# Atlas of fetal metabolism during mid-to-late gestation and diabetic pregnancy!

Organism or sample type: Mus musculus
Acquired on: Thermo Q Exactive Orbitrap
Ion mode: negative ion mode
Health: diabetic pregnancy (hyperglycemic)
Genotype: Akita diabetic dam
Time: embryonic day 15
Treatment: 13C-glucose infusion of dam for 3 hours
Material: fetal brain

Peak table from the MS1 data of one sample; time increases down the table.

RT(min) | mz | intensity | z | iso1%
1.49 | 469.2478 | 2.0e5 | - | -
1.49 | 788.5094 | 2.0e5 | 1 | 47
1.49 | 772.5262 | 1.8e5 | 1 | 58
1.49 | 121.3210 | 1.8e5 | - | -
1.49 | 283.3909 | 1.8e5 | - | -
1.49 | 894.5831 | 1.5e5 | - | -
1.49 | 313.0780 | 1.0e5 | - | -
1.49 | 483.2737 | 1.0e5 | - | -
1.49 | 309.1733 | 7.6e4 | - | -
1.49 | 890.5537 | 7.4e4 | - | -
1.49 | 428.2064 | 6.7e4 | - | -
1.49 | 546.9342 | 6.1e4 | - | -
1.49 | 136.8213 | 6.0e4 | - | -
1.49 | 183.0100 | 5.6e4 | - | -
1.49 | 90.9515 | 5.6e4 | - | -
1.49 | 91.2873 | 5.2e4 | - | -
1.49 | 283.2944 | 5.1e4 | - | -
1.54 | 321.1730 | 2.4e5 | - | -
1.54 | 227.2925 | 2.4e5 | - | -
1.54 | 227.1115 | 2.0e5 | - | -
1.54 | 814.5213 | 2.0e5 | 1 | 56
1.54 | 368.2616 | 1.9e5 | - | -
1.54 | 91.2428 | 1.7e5 | - | -
1.54 | 305.2475 | 1.6e5 | - | -
1.54 | 331.2635 | 1.5e5 | - | -
1.54 | 88.0611 | 1.5e5 | - | -
1.54 | 329.2480 | 1.3e5 | - | -
1.54 | 336.3265 | 1.3e5 | - | -
1.54 | 267.0916 | 1.3e5 | - | -
1.54 | 341.1781 | 1.0e5 | - | -
1.54 | 401.2896 | 9.2e4 | - | -
1.54 | 373.1681 | 8.9e4 | - | -
1.54 | 547.1359 | 8.6e4 | - | -
1.54 | 295.1230 | 8.6e4 | - | -
1.54 | 270.2073 | 7.7e4 | - | -
1.54 | 339.3257 | 7.6e4 | - | -
1.54 | 421.2248 | 6.9e4 | - | -
1.54 | 714.5059 | 6.8e4 | - | -
1.54 | 70.8159 | 6.5e4 | - | -
1.54 | 88.1727 | 6.4e4 | - | -
1.54 | 225.1851 | 6.1e4 | - | -
1.54 | 463.1645 | 6.0e4 | - | -
1.54 | 267.2323 | 5.5e4 | - | -
1.54 | 688.4898 | 5.1e4 | - | -
1.54 | 85.1705 | 4.0e4 | - | -
1.59 | 280.2941 | 2.4e5 | - | -
1.59 | 271.2271 | 2.3e5 | - | -
1.59 | 298.2377 | 2.1e5 | - | -
1.59 | 269.1390 | 1.9e5 | - | -
1.59 | 329.2685 | 1.9e5 | - | -
1.59 | 326.2690 | 1.8e5 | - | -
1.59 | 299.2584 | 1.8e5 | - | -
1.59 | 280.2265 | 1.7e5 | - | -
1.59 | 248.0793 | 1.6e5 | - | -
1.59 | 637.3052 | 1.4e5 | - | -
1.59 | 555.2714 | 1.3e5 | - | -
1.59 | 197.1535 | 1.0e5 | - | -
1.59 | 239.2006 | 1.0e5 | - | -
1.59 | 255.2584 | 9.2e4 | - | -
1.59 | 342.2468 | 8.6e4 | - | -
1.59 | 750.5414 | 8.2e4 | - | -
1.59 | 344.2797 | 7.4e4 | - | -
1.59 | 283.1913 | 7.4e4 | - | -
1.59 | 297.2792 | 7.3e4 | - | -
1.59 | 838.5214 | 7.2e4 | - | -
1.59 | 391.2473 | 7.2e4 | - | -
1.59 | 307.2751 | 7.0e4 | - | -
1.59 | 322.2381 | 6.9e4 | - | -
1.59 | 251.2008 | 6.6e4 | - | -
1.59 | 359.1440 | 6.6e4 | - | -
1.59 | 90.9519 | 6.4e4 | - | -
1.59 | 184.9865 | 6.3e4 | - | -
1.59 | 421.1544 | 6.0e4 | - | -
1.59 | 343.1575 | 5.8e4 | - | -
1.59 | 327.1629 | 5.7e4 | - | -
1.59 | 278.3712 | 5.5e4 | - | -
1.59 | 223.0273 | 4.7e4 | - | -
1.64 | 227.1082 | 2.2e5 | - | -
1.64 | 227.2893 | 1.8e5 | - | -
1.64 | 484.9909 | 1.8e5 | - | -
1.64 | 283.1349 | 1.4e5 | - | -
1.64 | 293.1776 | 1.3e5 | - | -
1.64 | 403.1877 | 1.3e5 | - | -
1.64 | 341.2797 | 1.3e5 | - | -
1.64 | 412.1880 | 1.2e5 | - | -
1.64 | 384.3109 | 9.9e4 | - | -
1.64 | 241.1801 | 9.8e4 | - | -
1.64 | 524.2975 | 9.8e4 | - | -
1.64 | 213.1485 | 9.0e4 | - | -
1.64 | 599.3184 | 8.9e4 | - | -
1.64 | 619.2871 | 8.2e4 | - | -
1.64 | 285.2216 | 8.1e4 | - | -
1.64 | 400.3054 | 7.2e4 | - | -
1.64 | 335.1859 | 7.1e4 | - | -
1.64 | 341.2689 | 6.1e4 | - | -
1.64 | 763.5583 | 6.0e4 | - | -
1.64 | 70.3168 | 5.9e4 | - | -
1.64 | 182.9796 | 5.6e4 | - | -
1.69 | 280.3302 | 2.1e5 | - | -
1.69 | 385.1647 | 2.1e5 | - | -
1.69 | 198.1852 | 1.9e5 | - | -
1.69 | 276.2326 | 1.8e5 | - | -
1.69 | 211.1328 | 1.7e5 | - | -
1.69 | 401.1591 | 1.6e5 | - | -
1.69 | 280.3939 | 1.5e5 | - | -
1.69 | 310.3109 | 1.5e5 | - | -
1.69 | 253.1439 | 1.1e5 | - | -
1.69 | 528.3082 | 8.3e4 | - | -
1.69 | 169.1221 | 7.5e4 | - | -
1.69 | 313.2376 | 7.1e4 | - | -
1.69 | 278.1263 | 6.4e4 | - | -
1.69 | 462.2983 | 6.2e4 | - | -
1.69 | 522.2822 | 5.5e4 | - | -
1.69 | 290.2116 | 5.5e4 | - | -
1.69 | 182.9964 | 4.7e4 | - | -
1.74 | 480.3085 | 2.1e5 | 1 | 22
1.74 | 265.1074 | 2.0e5 | - | -
1.74 | 155.1063 | 2.0e5 | - | -
1.74 | 478.2921 | 1.8e5 | 1 | 33
1.74 | 308.2227 | 1.4e5 | - | -
1.74 | 436.2818 | 1.2e5 | - | -
1.74 | 199.1329 | 8.3e4 | - | -
1.74 | 720.8950 | 7.2e4 | - | -
1.74 | 270.1161 | 7.0e4 | - | -
1.74 | 464.3133 | 5.6e4 | - | -
1.74 | 482.2526 | 4.8e4 | - | -
1.74 | 628.3234 | 4.6e4 | - | -
1.74 | 239.1278 | 3.8e4 | - | -
1.79 | 182.8984 | 1.5e5 | - | -
1.79 | 604.3239 | 1.5e5 | - | -
1.79 | 326.2328 | 1.4e5 | - | -
1.79 | 141.0906 | 1.4e5 | - | -
1.79 | 183.0306 | 1.3e5 | - | -
1.79 | 580.3235 | 1.2e5 | 1 | 38
1.79 | 185.1170 | 1.1e5 | - | -
1.79 | 228.0691 | 1.0e5 | - | -
1.79 | 343.1903 | 9.9e4 | - | -
1.79 | 155.0700 | 6.4e4 | - | -
1.79 | 450.2613 | 6.2e4 | - | -
1.79 | 286.2737 | 5.7e4 | - | -
1.79 | 540.3291 | 5.3e4 | - | -
1.79 | 184.1330 | 5.0e4 | - | -
1.79 | 435.2504 | 4.9e4 | - | -
1.84 | 554.3075 | 2.4e5 | 1 | 29
1.84 | 409.2347 | 1.4e5 | - | -
1.84 | 242.1753 | 1.3e5 | - | -
1.84 | 465.1430 | 1.3e5 | - | -
1.84 | 285.2061 | 9.1e4 | - | -
1.84 | 246.0798 | 6.6e4 | - | -
1.84 | 257.1386 | 5.9e4 | - | -
1.84 | 415.1389 | 3.6e4 | - | -
1.88 | 170.1172 | 2.3e5 | - | -
1.88 | 528.2920 | 1.9e5 | - | -
1.88 | 345.2060 | 8.3e4 | - | -
1.88 | 213.1122 | 7.4e4 | - | -
1.88 | 145.1219 | 7.2e4 | - | -
1.88 | 453.2801 | 5.4e4 | - | -
1.88 | 227.1279 | 4.3e4 | - | -
1.88 | 156.1016 | 4.0e4 | - | -
1.88 | 241.1071 | 3.6e4 | - | -
1.93 | 188.0375 | 1.9e5 | - | -
1.93 | 601.3261 | 1.7e5 | - | -
1.93 | 171.1013 | 1.6e5 | - | -
1.93 | 222.0431 | 1.1e5 | - | -
1.93 | 187.1326 | 1.1e5 | - | -
1.93 | 917.4753 | 1.1e5 | 2 | 116
1.93 | 151.0386 | 3.1e4 | - | -
1.98 | 157.0856 | 2.1e5 | - | -
1.98 | 183.1014 | 1.6e5 | - | -
1.98 | 173.1170 | 1.4e5 | - | -
1.98 | 903.4599 | 1.3e5 | 2 | 79
1.98 | 164.9767 | 1.2e5 | - | -
1.98 | 199.0965 | 1.2e5 | - | -
1.98 | 218.0482 | 1.2e5 | - | -
1.98 | 207.0109 | 1.1e5 | - | -
1.98 | 189.1120 | 1.1e5 | - | -
1.98 | 172.1330 | 9.8e4 | - | -
1.98 | 185.0263 | 8.9e4 | - | -
1.98 | 201.1120 | 8.7e4 | - | -
1.98 | 163.0153 | 8.2e4 | - | -
1.98 | 187.0963 | 7.6e4 | - | -
1.98 | 185.0805 | 7.4e4 | - | -
1.98 | 127.0750 | 7.1e4 | - | -
1.98 | 227.0916 | 5.4e4 | - | -
1.98 | 197.0809 | 4.5e4 | - | -
1.98 | 213.0766 | 3.7e4 | - | -
1.98 | 175.0962 | 3.5e4 | - | -
1.98 | 216.0867 | 3.3e4 | - | -
2.03 | 206.0811 | 1.6e5 | - | -
2.03 | 145.0491 | 1.5e5 | - | -
2.03 | 200.1280 | 1.2e5 | - | -
2.03 | 115.0021 | 1.1e5 | - | -
2.03 | 159.0649 | 1.1e5 | - | -
2.03 | 243.1592 | 1.1e5 | - | -
2.03 | 226.1076 | 8.1e4 | - | -
2.03 | 233.1022 | 7.7e4 | - | -
2.03 | 173.0806 | 7.1e4 | - | -
2.03 | 257.1748 | 6.7e4 | - | -
2.03 | 216.1229 | 6.2e4 | - | -
2.03 | 169.0858 | 5.5e4 | - | -
2.03 | 242.1389 | 5.3e4 | - | -
2.03 | 215.0914 | 5.2e4 | - | -
2.03 | 170.0809 | 4.6e4 | - | -
2.03 | 201.0756 | 4.6e4 | - | -
2.03 | 158.1173 | 4.2e4 | - | -
2.03 | 243.0864 | 3.0e4 | - | -
2.09 | 182.9915 | 1.2e5 | - | -
2.09 | 182.9380 | 1.0e5 | - | -
2.09 | 310.1287 | 5.0e4 | - | -
2.09 | 156.0652 | 4.3e4 | - | -
2.14 | 187.1156 | 1.7e4 | - | -
2.19 | 179.0103 | 1.8e5 | - | -
2.19 | 182.8961 | 1.3e5 | - | -
2.19 | 242.0062 | 4.8e4 | - | -
2.19 | 178.0496 | 4.1e4 | - | -
2.19 | 102.0626 | 3.7e4 | - | -
2.19 | 231.1341 | 2.6e4 | - | -
2.19 | 164.9538 | 2.4e4 | - | -
2.19 | 210.0794 | 2.4e4 | - | -
2.19 | 185.0441 | 2.4e4 | - | -
2.19 | 204.0689 | 1.8e4 | - | -
2.19 | 192.1019 | 1.4e4 | - | -
2.25 | 121.0128 | 1.2e5 | - | -
2.25 | 149.0263 | 7.2e4 | - | -
2.25 | 182.9289 | 4.4e4 | - | -
2.25 | 665.2995 | 3.6e4 | - | -
2.25 | 126.0005 | 3.3e4 | - | -
2.25 | 200.0377 | 2.9e4 | - | -
2.25 | 171.1125 | 2.2e4 | - | -
2.29 | 121.0417 | 1.2e5 | - | -
2.29 | 275.1028 | 3.0e4 | - | -
2.29 | 206.1385 | 1.7e4 | - | -
2.29 | 125.0593 | 1.6e4 | - | -
2.29 | 250.1440 | 1.5e4 | - | -
2.35 | 296.0813 | 1.1e5 | 1 | 15
2.35 | 237.0905 | 9.4e4 | - | -
2.35 | 77.0380 | 5.9e4 | - | -
2.35 | 139.0056 | 4.5e4 | - | -
2.35 | 252.0362 | 1.7e4 | - | -
2.35 | 137.9852 | 1.5e4 | - | -
2.35 | 157.0604 | 1.4e4 | - | -
2.40 | 121.0326 | 1.8e5 | - | -
2.40 | 121.0235 | 1.7e5 | - | -
2.40 | 121.0139 | 1.3e5 | - | -
2.40 | 121.0316 | 1.2e5 | - | -
2.40 | 121.0367 | 8.1e4 | - | -
2.40 | 121.0339 | 6.7e4 | - | -
2.40 | 232.1180 | 5.8e4 | - | -
2.40 | 121.0186 | 5.1e4 | - | -
2.40 | 121.0209 | 4.1e4 | - | -
2.40 | 361.0449 | 3.5e4 | - | -
2.40 | 174.0218 | 2.2e4 | - | -
2.45 | 121.0642 | 2.1e5 | - | -
2.45 | 121.0244 | 1.6e5 | - | -
2.45 | 183.0302 | 1.1e5 | - | -
2.45 | 188.9851 | 9.8e4 | - | -
2.45 | 121.0433 | 9.5e4 | - | -
2.45 | 277.0588 | 7.1e4 | - | -
2.45 | 121.0095 | 5.5e4 | - | -
2.45 | 411.1873 | 4.8e4 | 1 | 38
2.45 | 727.3707 | 4.4e4 | 1 | 47
2.45 | 184.9513 | 4.0e4 | - | -
2.45 | 127.0499 | 3.3e4 | - | -
2.45 | 279.0559 | 2.4e4 | - | -
2.45 | 116.0703 | 2.1e4 | - | -
2.45 | 479.2130 | 1.9e4 | - | -
2.45 | 421.1672 | 1.4e4 | - | -
2.50 | 120.9928 | 2.0e5 | - | -
2.50 | 146.0267 | 1.4e5 | - | -
2.50 | 182.9545 | 1.3e5 | - | -
2.50 | 123.9006 | 6.9e4 | - | -
2.50 | 132.9278 | 3.5e4 | - | -
2.50 | 132.8663 | 3.3e4 | - | -
2.50 | 285.0720 | 2.3e4 | - | -
2.50 | 263.0640 | 2.2e4 | - | -
2.50 | 154.9971 | 2.2e4 | - | -
2.50 | 432.1433 | 1.9e4 | - | -
2.50 | 194.0481 | 1.5e4 | - | -
2.50 | 325.0645 | 1.5e4 | - | -
2.56 | 304.0777 | 1.3e5 | 1 | 13
2.56 | 182.8981 | 1.1e5 | - | -
2.56 | 242.9819 | 9.8e4 | - | -
2.56 | 130.9297 | 8.0e4 | - | -
2.56 | 114.9349 | 6.1e4 | - | -
2.56 | 105.9345 | 5.0e4 | - | -
2.56 | 182.9451 | 2.7e4 | - | -
2.56 | 114.0182 | 1.4e4 | - | -
2.61 | 121.0388 | 2.1e5 | 1 | 7
2.61 | 436.1017 | 3.1e4 | - | -
2.61 | 125.8988 | 2.2e4 | - | -
2.61 | 107.9327 | 2.2e4 | - | -
2.61 | 103.9187 | 1.9e4 | - | -
2.67 | 184.9667 | 7.7e4 | - | -
2.67 | 197.0217 | 5.0e4 | - | -
2.67 | 174.0760 | 3.6e4 | - | -
2.67 | 210.0066 | 2.8e4 | - | -
2.67 | 272.0180 | 2.8e4 | - | -
2.67 | 144.0109 | 2.4e4 | - | -
2.67 | 266.0098 | 2.0e4 | - | -
2.67 | 212.0222 | 1.7e4 | - | -
2.67 | 209.0895 | 1.5e4 | - | -
2.72 | 151.0498 | 2.2e5 | 1 | 8
2.72 | 121.0641 | 1.8e5 | - | -
2.72 | 183.0299 | 1.4e5 | - | -
2.72 | 206.0455 | 1.3e5 | - | -
2.72 | 120.9938 | 1.0e5 | - | -
2.72 | 116.9270 | 8.6e4 | - | -
2.72 | 122.9660 | 8.1e4 | - | -
2.72 | 194.9047 | 6.7e4 | - | -
2.72 | 290.0284 | 3.5e4 | - | -
2.72 | 147.0648 | 3.1e4 | - | -
2.72 | 215.0462 | 2.7e4 | - | -
2.72 | 228.9308 | 2.2e4 | - | -
2.72 | 276.0540 | 1.9e4 | - | -
2.72 | 206.9487 | 1.7e4 | - | -
2.72 | 174.9533 | 1.6e4 | - | -
2.72 | 208.9336 | 1.5e4 | - | -
2.77 | 177.0215 | 1.4e5 | 1 | 10
2.77 | 188.9381 | 5.3e4 | - | -
2.77 | 188.0012 | 2.9e4 | - | -
2.77 | 343.0623 | 2.7e4 | - | -
2.77 | 199.0170 | 2.4e4 | - | -
2.77 | 100.0211 | 2.4e4 | - | -
2.77 | 187.1073 | 2.3e4 | - | -
2.77 | 138.9400 | 2.1e4 | - | -
2.77 | 255.0470 | 1.5e4 | - | -
2.77 | 151.0058 | 1.4e4 | - | -
2.77 | 297.9163 | 1.4e4 | - | -
2.82 | 172.9566 | 2.3e5 | - | -
2.82 | 250.0359 | 1.0e5 | - | -
2.82 | 182.9904 | 9.8e4 | - | -
2.82 | 182.9382 | 8.8e4 | - | -
2.82 | 113.0341 | 8.2e4 | - | -
2.82 | 121.0147 | 7.9e4 | - | -
2.82 | 137.0341 | 5.2e4 | - | -
2.82 | 298.9126 | 5.2e4 | - | -
2.82 | 106.9422 | 4.3e4 | - | -
2.82 | 217.1183 | 4.1e4 | - | -
2.82 | 377.1410 | 3.6e4 | - | -
2.82 | 140.9767 | 3.0e4 | - | -
2.82 | 312.0103 | 2.9e4 | - | -
2.82 | 320.8943 | 2.3e4 | - | -
2.82 | 235.9525 | 2.1e4 | - | -
2.82 | 277.1186 | 2.0e4 | - | -
2.82 | 204.0324 | 1.9e4 | - | -
2.82 | 355.0968 | 1.9e4 | - | -
2.82 | 138.0545 | 1.7e4 | - | -
2.82 | 169.0163 | 1.5e4 | - | -
2.82 | 211.0366 | 1.5e4 | - | -
2.82 | 238.0745 | 1.5e4 | - | -
2.82 | 156.9419 | 1.4e4 | - | -
2.88 | 210.0432 | 2.5e4 | - | -
2.88 | 145.0240 | 2.5e4 | - | -
2.88 | 204.9121 | 2.4e4 | - | -
2.88 | 173.9563 | 2.3e4 | - | -
2.88 | 410.0409 | 1.8e4 | - | -
2.88 | 126.0546 | 1.6e4 | - | -
2.88 | 201.0868 | 1.4e4 | - | -
2.93 | 162.0216 | 1.4e5 | - | -
2.93 | 192.0323 | 7.6e4 | - | -
2.93 | 220.9351 | 4.4e4 | - | -
2.93 | 199.0598 | 1.9e4 | - | -
2.93 | 168.9982 | 1.7e4 | - | -
2.93 | 100.0389 | 1.4e4 | - | -
2.99 | 217.0027 | 1.8e5 | - | -
2.99 | 182.9348 | 1.3e5 | - | -
2.99 | 182.9878 | 1.2e5 | - | -
2.99 | 133.9903 | 8.8e4 | - | -
2.99 | 218.9998 | 5.7e4 | - | -
2.99 | 290.0623 | 5.2e4 | - | -
2.99 | 255.0881 | 3.7e4 | - | -
2.99 | 119.0700 | 2.5e4 | - | -
2.99 | 397.1717 | 2.3e4 | - | -
2.99 | 284.0881 | 2.1e4 | - | -
2.99 | 152.0450 | 2.0e4 | - | -
2.99 | 167.0448 | 1.8e4 | - | -
2.99 | 160.0964 | 1.7e4 | - | -
2.99 | 164.0282 | 1.6e4 | - | -
3.04 | 227.0662 | 1.6e5 | 1 | 13
3.04 | 158.0445 | 5.7e4 | - | -
3.04 | 223.0747 | 4.5e4 | - | -
3.04 | 197.9621 | 3.4e4 | - | -
3.04 | 263.0432 | 3.1e4 | - | -
3.04 | 460.1921 | 3.0e4 | - | -
3.04 | 222.0762 | 2.9e4 | - | -
3.04 | 281.0885 | 2.6e4 | - | -
3.04 | 203.0009 | 2.3e4 | - | -
3.04 | 136.9977 | 2.1e4 | - | -
3.04 | 184.9938 | 1.4e4 | - | -
3.09 | 446.1766 | 1.4e5 | 1 | 22
3.09 | 243.1341 | 5.1e4 | - | -
3.09 | 704.3917 | 4.5e4 | 1 | 45
3.09 | 149.0454 | 3.6e4 | - | -
3.09 | 138.9861 | 2.3e4 | - | -
3.09 | 103.0661 | 2.1e4 | - | -
3.09 | 103.0500 | 2.1e4 | - | -
3.09 | 388.1352 | 1.7e4 | - | -
3.09 | 256.0765 | 1.7e4 | - | -
3.09 | 249.0485 | 1.6e4 | - | -
3.09 | 230.1386 | 1.6e4 | - | -
